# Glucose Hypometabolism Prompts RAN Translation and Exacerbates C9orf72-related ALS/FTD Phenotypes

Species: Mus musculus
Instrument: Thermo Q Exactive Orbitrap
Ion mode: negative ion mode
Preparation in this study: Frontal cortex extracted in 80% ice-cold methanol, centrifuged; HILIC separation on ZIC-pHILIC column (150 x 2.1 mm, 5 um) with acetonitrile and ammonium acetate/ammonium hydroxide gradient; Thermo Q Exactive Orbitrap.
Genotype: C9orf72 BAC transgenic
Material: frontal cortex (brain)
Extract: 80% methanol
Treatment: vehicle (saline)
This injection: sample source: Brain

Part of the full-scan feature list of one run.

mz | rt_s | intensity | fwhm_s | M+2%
149.944 | 358 | 2.9e4 | 30 | -
360.998 | 358 | 2.7e4 | 12 | -
425.013 | 358 | 2.6e4 | 19 | -
413.167 | 358 | 2.4e4 | 18 | -
280.036 | 358 | 2.4e4 | 12 | -
673.118 | 358 | 2.2e4 | 9 | -
176.826 | 358 | 2.1e4 | 13 | -
607.090 | 358 | 2.0e4 | 13 | -
347.047 | 360 | 6.1e4 | 17 | -
242.966 | 360 | 3.9e4 | 25 | -
187.108 | 360 | 3.1e4 | 24 | -
301.021 | 360 | 2.9e4 | 15 | -
443.075 | 360 | 2.6e4 | 13 | -
385.073 | 360 | 2.6e4 | 12 | -
417.078 | 360 | 2.1e4 | 9 | -
213.026 | 360 | 1.9e4 | 145 | -
243.159 | 361 | 3.2e4 | 13 | -
332.128 | 361 | 2.8e4 | 12 | -
138.031 | 361 | 2.0e4 | 52 | -
378.061 | 362 | 6.5e4 | 10 | -
180.033 | 362 | 2.3e4 | 10 | -
341.084 | 362 | 2.1e4 | 12 | -
245.077 | 363 | 8.0e4 | 13 | -
397.055 | 363 | 3.8e4 | 10 | -
128.030 | 363 | 2.7e4 | 36 | -
132.868 | 363 | 2.5e4 | 23 | -
343.095 | 363 | 2.2e4 | 10 | -
137.035 | 365 | 2.2e5 | 22 | -
195.087 | 365 | 3.4e4 | 13 | -
190.077 | 365 | 2.4e4 | 8 | -
133.992 | 366 | 2.3e5 | 13 | -
191.073 | 366 | 9.5e4 | 10 | -
483.085 | 366 | 4.5e4 | 8 | -
305.099 | 366 | 4.3e4 | 14 | -
401.082 | 367 | 5.2e4 | 11 | -
138.056 | 367 | 4.6e4 | 17 | -
135.024 | 369 | 6.8e4 | 13 | -
135.072 | 369 | 5.2e4 | 6 | -
116.035 | 370 | 2.2e5 | 18 | -
152.986 | 370 | 1.1e5 | 13 | -
